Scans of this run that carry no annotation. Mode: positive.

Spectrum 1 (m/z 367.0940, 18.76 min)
#m/z,Rel. Int.
349.2824,78
348.4175,10
340.0859,33
339.1539,6
331.2820,9
325.2646,9
311.1550,10
308.9974,100
307.1385,14
253.2214,6
245.2277,4
241.0857,49
237.2157,6
209.1125,4
199.1348,5
195.1523,5
193.1631,4
165.0645,3

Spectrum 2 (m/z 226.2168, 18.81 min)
#m/z,Rel. Int.
209.1284,54
208.1628,100
199.1669,7
191.0598,19
184.1892,38
169.2074,22
167.1150,61
166.0912,87
155.0642,12
152.1142,12
141.1367,30
140.1660,9
137.0128,22
125.0674,8
109.0866,11
100.1127,14
99.0780,9
72.0951,12

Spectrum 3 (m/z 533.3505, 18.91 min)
#m/z,Rel. Int.
525.2469,59
522.4128,14
516.4396,75
515.3754,95
502.9453,18
487.4182,15
475.3262,100
473.3914,17
470.7141,20
460.0543,15
449.4312,15
448.3442,17
433.3647,15
417.3776,17
413.3130,29
393.0966,18
259.0884,14
147.0003,14

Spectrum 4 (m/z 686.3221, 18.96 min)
#m/z,Rel. Int.
669.5920,100
668.9878,65
643.2762,7
640.6803,7
628.5704,7
626.2354,15
621.4918,11
614.8826,8
601.2116,18
559.9751,12
441.0191,6
431.2308,25
430.2315,10
429.1316,12
371.2837,6
323.2657,7
221.2562,7
183.8652,7

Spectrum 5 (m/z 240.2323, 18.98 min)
#m/z,Rel. Int.
223.2330,20
222.2326,100
206.1831,8
205.2637,7
199.1285,11
197.1077,8
195.1242,17
193.0025,5
183.2190,6
181.1043,22
178.1269,9
156.1622,6
154.1456,8
141.1120,7
137.9509,9
111.1267,5
100.1254,13
86.0939,13

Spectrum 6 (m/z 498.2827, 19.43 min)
#m/z,Rel. Int.
481.3902,10
480.4225,19
479.5001,3
453.3855,5
452.4661,5
443.3080,4
442.2392,100
441.2847,48
435.4066,3
186.0089,4
185.0703,4
184.0349,5

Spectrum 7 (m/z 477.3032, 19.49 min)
#m/z,Rel. Int.
421.2437,23
365.1781,100
364.1755,68
363.1705,11
341.3061,7
309.1160,25
308.1125,19
307.1093,7
281.9511,4
229.1311,4
223.0916,4
215.8566,4
214.1879,8
213.1846,10
158.2020,5
128.9534,9
102.1276,61

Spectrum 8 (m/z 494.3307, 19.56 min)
#m/z,Rel. Int.
477.3630,100
476.4634,94
462.3299,11
459.3500,9
458.3194,7
452.4570,7
449.4382,45
443.8117,5
439.2985,21
436.3008,15
434.4326,6
412.4304,6
409.1806,7
406.4251,11
380.3484,5
344.3293,5
184.1270,10
180.9624,11

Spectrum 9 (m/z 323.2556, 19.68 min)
#m/z,Rel. Int.
306.2262,13
305.2145,100
295.2249,9
287.2693,12
279.1785,9
277.3009,21
268.1942,58
267.1411,12
265.1880,13
263.2851,14
245.1877,8
212.0480,8
191.1607,9
163.0860,10
151.0853,8
123.0954,11
99.0871,10
96.9439,8

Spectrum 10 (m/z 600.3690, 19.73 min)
#m/z,Rel. Int.
584.2183,3
583.4288,100
582.7533,11
581.9694,4
487.5746,5
479.3347,28
461.6649,3
460.5453,5
415.3304,3
375.3020,3

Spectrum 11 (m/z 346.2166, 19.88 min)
#m/z,Rel. Int.
340.0784,6
330.3995,4
329.3420,3
314.1747,4
311.2913,82
305.2900,4
290.1990,3
272.1524,3
262.1573,5
254.2537,3
251.2087,3
242.7906,4
233.1758,7
230.2761,6
226.0699,3
207.8737,3
207.1071,100
205.1684,6

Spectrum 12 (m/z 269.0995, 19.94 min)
#m/z,Rel. Int.
251.1748,100
241.1735,5
233.1951,82
209.1584,5
191.1956,5
181.1588,6
171.1202,6
167.1726,5
165.1678,5
163.1538,5
149.0912,9
141.0165,5
135.0183,6
125.1477,6
123.1117,12
121.0470,5
109.0912,10
69.0939,6

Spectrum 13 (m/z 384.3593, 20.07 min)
#m/z,Rel. Int.
367.4127,82
366.4529,100
340.1134,17
326.3366,7
324.3653,17
300.2990,15
292.3145,10
273.1168,35
268.1515,8
257.0515,7
251.1899,7
241.1993,13
228.2075,6
227.2421,27
224.1873,9
214.1843,6
198.1198,6
182.1293,8

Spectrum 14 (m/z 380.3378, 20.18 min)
#m/z,Rel. Int.
380.3404,12
364.2697,2
363.3361,100
362.3674,51
353.2891,2
348.3758,4
344.2946,5
337.0850,3
335.3444,11
333.3053,2
320.2299,3
294.8965,4
282.3487,2
263.3191,3
250.9486,3
230.2699,3
210.2324,2

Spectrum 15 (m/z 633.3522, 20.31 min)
#m/z,Rel. Int.
633.3507,100
597.3732,9
570.3500,6
567.3641,2
539.3281,3
445.2449,2
419.2305,53
383.2541,8
298.2014,2
255.1602,2
242.1384,2
218.1308,2
216.1231,68
202.1058,2
176.0914,2
136.0524,8
123.1169,9
100.0753,3

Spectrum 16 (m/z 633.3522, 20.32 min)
#m/z,Rel. Int.
615.5237,3
597.4475,100
575.5089,2
570.5312,5
567.4324,6
419.2895,44
383.3698,9
298.2711,2
216.0864,27

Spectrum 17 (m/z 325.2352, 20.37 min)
#m/z,Rel. Int.
308.2818,16
307.2729,100
298.3272,25
293.1335,5
289.3126,10
279.3131,6
269.2241,5
267.1111,6
265.1697,13
257.0762,5
253.2704,9
239.1316,4
205.1998,5
193.2068,7
181.1639,5
171.1379,12
137.1453,4
114.0406,9

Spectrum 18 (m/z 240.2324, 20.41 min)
#m/z,Rel. Int.
223.2354,42
222.2417,100
220.1378,15
212.8602,12
208.2042,23
205.1786,12
195.1437,48
181.0969,37
180.1387,44
169.1910,15
168.0637,10
167.1875,20
164.1424,13
155.1656,13
150.1229,11
133.0587,9
86.0479,34
71.0049,10

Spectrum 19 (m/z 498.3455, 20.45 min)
#m/z,Rel. Int.
481.5307,12
480.4291,100
478.4539,3
453.4503,3
438.3113,3
437.2927,24
435.5171,6
186.0302,5
184.9951,5
184.0485,15
104.0936,5

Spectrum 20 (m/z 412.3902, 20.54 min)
#m/z,Rel. Int.
405.3504,9
395.3807,100
394.3250,81
376.3470,12
369.1783,19
367.9714,16
367.2517,84
365.4336,76
355.3425,9
353.2130,9
352.3411,18
349.4024,31
335.2353,9
327.2585,11
309.3104,11
273.1899,8
272.1928,8
149.1465,10

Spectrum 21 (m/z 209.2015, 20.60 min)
#m/z,Rel. Int.
191.1070,100
182.2294,6
181.0425,7
173.1904,11
165.9571,10
165.1747,10
163.1402,7
152.0647,4
151.0640,30
149.1042,13
145.1133,6
137.1768,4
133.0845,6
125.1219,13
123.0749,10
121.1608,6
100.1389,17
85.0896,7

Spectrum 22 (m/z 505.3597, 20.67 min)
#m/z,Rel. Int.
446.2767,96
398.7413,51
270.2434,100
213.0855,53
128.9536,77

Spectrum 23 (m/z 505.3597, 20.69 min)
#m/z,Rel. Int.
499.5847,18
488.4245,19
487.5170,100
460.5021,44
459.4238,10
447.3685,14
446.2846,39
445.3442,61
431.3962,11
406.3737,12
385.3390,9
376.2789,16
361.2745,13
335.3329,15
323.0841,13
305.3126,11
265.2498,11
130.1250,11

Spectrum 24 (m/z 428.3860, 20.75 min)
#m/z,Rel. Int.
411.3579,99
410.4831,63
401.9836,21
386.4396,15
383.4615,62
370.7194,29
368.1787,15
365.3626,26
358.9418,24
341.0786,100
318.9234,100
316.3347,29
309.3441,28
285.2020,18
275.3095,16
270.2157,57
269.1880,31
208.9387,20

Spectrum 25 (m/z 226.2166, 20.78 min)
#m/z,Rel. Int.
209.1821,82
208.1869,100
191.9879,10
191.1614,21
185.0633,16
184.1285,12
173.1769,22
169.0933,10
167.9785,15
167.1416,55
166.0894,21
152.1932,8
128.9177,22
127.0051,8
122.9005,10
100.0470,9
86.0770,36
83.1198,12

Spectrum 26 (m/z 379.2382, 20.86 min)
#m/z,Rel. Int.
362.2521,100
250.1036,45

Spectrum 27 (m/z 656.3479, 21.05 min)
#m/z,Rel. Int.
639.5453,100
638.4843,19
622.5170,5
621.4561,5
611.5530,5
607.5350,7
606.5321,3
598.4404,7
597.4003,11
596.3714,7
585.5718,4
576.1055,5
572.3809,4
541.3287,4
457.2108,5
379.2720,4
371.2927,6
350.0200,5

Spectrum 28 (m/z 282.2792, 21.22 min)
#m/z,Rel. Int.
265.2262,61
264.2651,100
254.2940,5
252.2757,55
247.3079,12
246.3059,6
236.2873,14
225.1274,7
224.2484,5
221.9849,8
212.1399,5
167.1875,6
156.0820,5
149.1276,5
135.0459,9
124.0884,4
95.0717,6
81.0568,8

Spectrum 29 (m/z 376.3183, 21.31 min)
#m/z,Rel. Int.
376.3185,100
358.2905,1
342.2543,1
338.3451,1
302.1887,1
293.1870,1
285.2058,1
255.1485,1
176.9653,1
128.9532,2
100.9390,1
90.0507,1
90.0140,1

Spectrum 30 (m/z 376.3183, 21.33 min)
#m/z,Rel. Int.
359.3372,24
348.3819,9
345.4277,54
341.4139,8
340.3824,7
334.8562,15
334.0868,10
320.2402,13
318.1952,12
317.1648,11
312.9027,26
305.1793,8
293.2733,18
247.1049,100
245.1614,10
230.9156,9
208.1881,9
150.8959,11

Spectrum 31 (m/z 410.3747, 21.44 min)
#m/z,Rel. Int.
393.3311,9
392.3748,23
369.2429,8
365.3232,6
354.3814,2
352.3635,10
351.2107,4
350.3554,100
148.0705,4

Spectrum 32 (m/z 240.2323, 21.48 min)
#m/z,Rel. Int.
223.2598,100
208.2475,45
198.1741,31
195.2163,66
193.0005,6
185.0886,17
182.0525,10
181.0854,96
180.0868,23
168.8738,5
155.1817,14
154.1802,12
137.0343,25
134.0638,11
125.1003,7
103.0998,8
100.1144,18
69.0155,4

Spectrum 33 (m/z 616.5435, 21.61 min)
#m/z,Rel. Int.
608.6168,6
608.0097,9
599.5272,8
598.5293,3
571.4849,4
558.0777,4
556.8365,3
505.5263,3
504.4987,100
503.4830,88
502.5008,20
477.4750,23
476.4747,17
475.7665,4
462.4561,7
364.3017,3
141.1445,3
140.0695,3

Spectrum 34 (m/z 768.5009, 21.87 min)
#m/z,Rel. Int.
750.5229,6
736.5418,9
722.5870,10
721.5917,94
709.5644,11
701.4845,6
693.6141,31
627.5993,8
599.4642,19
571.4055,56
481.4003,67
465.3574,5
453.3313,100
399.2762,46
371.1699,51
324.2717,9
198.1723,8
183.8798,5

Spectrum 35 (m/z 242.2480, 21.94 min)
#m/z,Rel. Int.
230.0078,16
225.1949,57
224.2433,100
209.1256,8
208.2542,15
198.9137,13
198.1275,12
196.1444,11
171.1898,9
170.1474,5
169.1314,31
152.1241,19
147.1737,8
144.9595,21
138.0956,8
137.0509,15
124.0226,14
99.9612,5

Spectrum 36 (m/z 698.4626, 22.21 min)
#m/z,Rel. Int.
681.8533,5
681.1299,7
680.3755,13
666.5740,52
664.6533,98
663.9225,10
654.4286,4
653.4047,7
649.5270,100
648.5710,21
640.4150,9
638.6243,4
621.7775,12
613.4926,8
553.4813,5
369.3627,5
295.1533,5
184.0104,17

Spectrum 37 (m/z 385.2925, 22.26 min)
#m/z,Rel. Int.
368.3288,27
367.2338,64
361.0986,5
349.1940,8
339.3732,5
329.2667,8
327.2640,15
325.2862,9
324.2876,7
323.1398,5
315.3176,9
311.2325,5
296.2930,100
287.2103,9
273.1859,7
259.3253,9
241.1272,8
129.0099,4

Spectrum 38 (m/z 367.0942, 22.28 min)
#m/z,Rel. Int.
350.3969,6
349.3257,100
340.0468,30
335.3387,7
331.3488,15
326.9894,6
321.2794,13
311.1195,10
309.0549,95
308.3449,11
307.0662,20
299.2999,14
293.2126,7
281.2582,10
267.2243,7
265.1723,8
149.1384,6
123.0242,8

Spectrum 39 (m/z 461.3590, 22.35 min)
#m/z,Rel. Int.
461.3632,36
418.2406,100
417.2393,12
400.2279,6
365.4478,3
353.6805,4
273.2923,4
266.8253,4
266.2490,3
176.9926,17
138.0529,4
128.9536,6

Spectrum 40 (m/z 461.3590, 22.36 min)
#m/z,Rel. Int.
452.8975,24
444.4726,11
443.3697,31
419.3633,12
418.3334,100
417.3904,16
416.4447,7
405.3218,6
404.3477,2
401.3949,12
399.4386,2
389.2840,2
385.4442,2
376.2189,3
374.4042,4
373.3536,4
359.2916,3
348.4240,5

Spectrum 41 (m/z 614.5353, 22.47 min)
#m/z,Rel. Int.
599.6943,4
597.4539,8
596.4061,3
503.4483,18
502.4645,100
501.4581,10
476.4904,5
475.4209,45
461.4473,2
460.4957,10
140.0202,4

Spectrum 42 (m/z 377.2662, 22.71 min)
#m/z,Rel. Int.
377.2651,100
361.7280,1
358.2510,2
302.1870,2
293.1880,2
226.7462,1
208.1512,1
188.8192,1
167.9085,1
150.9930,2
133.0840,2
128.9537,5
109.0998,2

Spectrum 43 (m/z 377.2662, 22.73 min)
#m/z,Rel. Int.
360.2317,23
359.2811,100
345.2456,9
341.3728,11
333.3882,6
321.2267,14
319.3046,12
307.3084,6
301.2825,6
275.2977,13
251.1645,7
235.2735,6
227.2020,8
205.1507,7
195.1717,32
179.1561,6
149.0840,11
88.9837,6

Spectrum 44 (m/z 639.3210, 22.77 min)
#m/z,Rel. Int.
621.3850,4
611.4272,100
583.3527,25
433.2517,3
369.2354,12

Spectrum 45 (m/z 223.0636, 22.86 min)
#m/z,Rel. Int.
223.0635,46
209.0113,6
207.0324,19
182.9678,6
164.9576,100
106.9043,2

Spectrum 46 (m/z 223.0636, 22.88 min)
#m/z,Rel. Int.
208.9627,26
207.0291,100
206.0044,4
205.2606,100
195.1721,3
177.9248,8
177.1835,12
167.1765,6
165.0148,15
153.1734,11
152.1172,4
150.8719,6
149.0882,20
147.1819,8
141.1191,4
129.0627,2
125.0715,3
105.0273,9

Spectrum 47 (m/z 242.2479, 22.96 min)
#m/z,Rel. Int.
225.1334,21
224.2173,54
223.2551,8
214.1950,5
210.1900,15
206.2235,44
202.2073,10
201.0059,8
200.2285,100
197.2029,25
182.1341,19
172.0459,21
170.0247,23
168.1485,9
120.9512,5
101.0978,6
69.0320,5
57.0108,7

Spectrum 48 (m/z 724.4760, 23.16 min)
#m/z,Rel. Int.
707.3816,4
706.4393,3
692.4562,37
690.5020,75
689.6128,2
675.5186,100
674.5144,20
666.5885,3
664.4493,3
647.5642,5
638.5703,3
637.4882,3
520.3553,5
364.3184,3
184.0424,2

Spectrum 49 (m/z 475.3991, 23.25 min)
#m/z,Rel. Int.
461.4909,5
460.4511,22
457.5126,2
419.3269,2
404.4890,2
403.4831,7
364.3384,10
363.3302,100
322.3547,3
321.3584,21
209.1251,4

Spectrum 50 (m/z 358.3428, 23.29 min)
#m/z,Rel. Int.
341.2850,83
340.3582,100
323.3843,12
316.2560,15
313.2227,24
311.1955,8
306.3500,15
303.2148,20
302.3171,9
298.3033,13
297.2794,38
295.2803,15
279.2335,14
269.2324,8
254.2043,17
212.7518,11
193.2142,9
176.9411,10

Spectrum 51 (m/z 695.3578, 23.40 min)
#m/z,Rel. Int.
687.4696,29
686.8512,52
678.6455,30
677.5563,33
676.7031,11
660.4374,13
659.0548,10
656.9843,9
639.4106,100
635.3674,20
614.5521,21
597.6520,17
555.4380,17
396.3241,15
395.4366,10
369.3075,13
311.3303,9
183.9802,14

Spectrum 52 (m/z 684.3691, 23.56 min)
#m/z,Rel. Int.
639.3115,48
638.3050,4
583.2487,100
582.2455,32
549.8267,2
527.1857,15
526.1822,8
395.4679,2
359.0295,5
355.0718,3
350.9761,2
341.0203,4
254.7920,2
242.0490,2
225.0452,3
215.0630,2
184.0732,6
108.9058,3

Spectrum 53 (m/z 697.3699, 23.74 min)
#m/z,Rel. Int.
659.2870,16
637.3030,21
602.7667,5
581.2423,100
525.1832,24
493.1091,16
455.4863,4
420.6965,5
410.0644,5
393.0845,6
163.9841,4
159.8165,4
147.8951,4

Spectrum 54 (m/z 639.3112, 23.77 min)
#m/z,Rel. Int.
639.3113,16
583.2485,100
582.2456,22
527.1861,30
526.1834,13
525.1790,2
471.1217,3
395.0919,7
394.0898,8
393.0863,4
339.0285,2
338.0273,2
337.0238,3

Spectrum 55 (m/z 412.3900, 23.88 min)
#m/z,Rel. Int.
394.3663,32
393.3806,9
376.3181,100
359.3662,5
251.8256,7
244.9860,7
239.0463,15
227.0465,36
221.0380,8
196.2050,6
195.2278,6
169.0762,14
159.0803,30
149.1978,6
141.0699,45
91.9123,6

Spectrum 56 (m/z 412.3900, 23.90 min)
#m/z,Rel. Int.
403.8502,6
395.2781,41
394.3886,100
377.4616,13
376.3353,78
370.3576,12
369.4250,7
368.2843,6
367.4157,9
353.1725,6
352.2395,14
339.2826,7
329.3101,5
301.1452,6
297.3423,5
296.1960,6
238.9177,11
204.0882,7

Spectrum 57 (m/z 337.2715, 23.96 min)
#m/z,Rel. Int.
320.3980,9
319.3793,100
301.3258,23
277.2345,6
263.2759,4
249.2101,6
225.2155,6
219.2771,4
181.1766,4
165.1884,6
161.1002,4
135.1162,4
133.0184,4
125.1645,5
123.1599,9
111.0568,10
97.1273,6
95.0164,5

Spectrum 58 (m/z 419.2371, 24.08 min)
#m/z,Rel. Int.
401.4267,8
323.2285,3
297.1949,100
221.1263,50
219.0988,8
193.0558,21
116.9943,30

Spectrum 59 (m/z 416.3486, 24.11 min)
#m/z,Rel. Int.
399.3471,66
398.4262,100
388.3982,8
381.2918,10
380.4015,12
372.3269,12
371.3022,37
370.3409,17
360.9227,18
358.7502,11
356.3099,16
353.3729,18
352.6535,8
339.2349,12
332.3596,11
298.2395,9
297.3158,80
283.2489,78

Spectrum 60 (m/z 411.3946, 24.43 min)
#m/z,Rel. Int.
286.3444,53
212.2070,62
161.9427,68
128.9538,100
123.1157,77
122.8383,68
101.0899,64

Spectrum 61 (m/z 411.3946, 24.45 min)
#m/z,Rel. Int.
394.4223,71
393.3058,100
381.2668,12
379.4146,8
377.3747,8
375.3842,12
364.9868,10
355.2668,23
353.3755,14
351.3575,34
333.2576,8
326.9149,9
326.0613,15
299.2900,24
295.2238,9
291.2157,11
271.1697,13
225.1069,11

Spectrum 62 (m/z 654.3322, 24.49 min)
#m/z,Rel. Int.
645.6815,8
637.3889,100
636.4531,10
632.7333,2
623.3163,5
622.2632,3
618.2252,2
609.6111,9
597.4288,2
596.5558,17
594.5244,6
573.1187,4
569.2865,9
511.4365,2
419.3400,2
376.2880,2
352.1143,2
283.2988,5

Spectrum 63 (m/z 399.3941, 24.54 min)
#m/z,Rel. Int.
381.3530,21
381.2756,5
357.1992,7
311.7331,6
310.2820,100
309.2773,21
299.1616,15
296.2916,10
199.0729,43
193.1913,8
180.8972,7
178.1122,6
128.9531,14
104.9788,5

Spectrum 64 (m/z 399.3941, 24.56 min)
#m/z,Rel. Int.
382.3937,7
381.3851,32
357.3062,6
355.2361,3
354.2788,100
343.3018,6
341.3679,3
325.2619,3
315.2367,4
311.2852,4
309.3326,7
300.2726,4
299.1494,91
273.2178,2
255.2267,10
225.2044,2
198.9955,15
136.9610,3

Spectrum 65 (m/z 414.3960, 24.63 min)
#m/z,Rel. Int.
389.2978,73
344.9734,100
339.7030,78
295.9809,83
288.8708,96
280.2277,80
224.1905,74
184.8540,78
111.8757,62

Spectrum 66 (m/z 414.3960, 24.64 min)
#m/z,Rel. Int.
397.3308,90
396.4629,68
379.4632,37
371.4180,13
368.3072,9
357.3370,27
356.3998,9
355.2412,20
354.3331,100
353.3925,36
351.3435,35
336.3249,14
330.1286,11
329.1291,16
325.3413,16
299.2181,11
289.2206,11
222.2350,8

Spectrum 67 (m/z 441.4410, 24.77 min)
#m/z,Rel. Int.
424.4540,31
423.4138,100
396.4398,13
395.7528,17
385.4011,17
381.3419,46
359.4370,12
357.2451,59
339.3430,17
325.3343,15
315.3380,15
309.3498,17
297.2464,14
295.2714,16
283.1530,19
269.2887,22
255.2064,83
241.2372,66

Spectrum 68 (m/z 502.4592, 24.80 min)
#m/z,Rel. Int.
486.4245,5
485.3413,4
461.4278,4
443.3257,7
391.3515,100
390.3678,86
389.3713,4
377.1902,16
364.3504,36
363.3455,29
277.2238,2
252.1422,2
251.2000,4
140.0590,7

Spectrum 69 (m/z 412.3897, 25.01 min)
#m/z,Rel. Int.
357.1969,62
353.3239,57
352.3279,28
302.0885,28
301.1410,100
238.2529,25
231.1732,62
227.0277,25
175.1114,40

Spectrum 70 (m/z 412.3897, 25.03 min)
#m/z,Rel. Int.
396.4441,27
395.4113,100
385.3860,14
377.3626,11
367.2392,51
357.2834,56
355.2706,12
353.4159,43
350.3526,26
335.2641,25
329.1459,12
313.2217,11
311.2658,13
301.3170,16
287.2747,20
273.2254,12
255.2449,12
231.1853,19

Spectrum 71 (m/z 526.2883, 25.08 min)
#m/z,Rel. Int.
526.2875,100
508.3652,7
483.2463,3
465.2349,86
186.0777,10
185.0770,16
184.0734,47
167.9797,19
105.1101,6
104.1068,21

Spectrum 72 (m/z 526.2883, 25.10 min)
#m/z,Rel. Int.
518.5396,4
517.8828,11
509.4939,6
508.4799,55
507.6847,3
466.3106,3
465.3226,100
463.5450,2
186.0842,3
185.0443,5
184.0599,9
167.9744,3

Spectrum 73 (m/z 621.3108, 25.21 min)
#m/z,Rel. Int.
566.3456,21
565.3351,100
415.2557,3

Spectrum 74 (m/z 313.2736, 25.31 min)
#m/z,Rel. Int.
285.3570,6
268.2451,5
257.2257,100
239.1534,72
221.1985,10
165.0718,6
151.0592,7
137.0434,16
125.0156,7
123.0198,21
111.1224,6
109.0319,24
97.0549,12
95.0295,27
85.1182,8
83.0447,20
81.1156,22
71.1019,6

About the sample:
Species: Homo sapiens
Acquired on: LTQ Orbitrap Velos
Preparation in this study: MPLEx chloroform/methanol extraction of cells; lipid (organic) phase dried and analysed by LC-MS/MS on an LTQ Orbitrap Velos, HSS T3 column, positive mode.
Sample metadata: material: primary lung fibroblasts; time: 48 h; method: lipidomics LC-MS/MS, positive mode, HSS T3, LTQ Orbitrap Velos; treatment: icMERS-CoV infection
Dataset: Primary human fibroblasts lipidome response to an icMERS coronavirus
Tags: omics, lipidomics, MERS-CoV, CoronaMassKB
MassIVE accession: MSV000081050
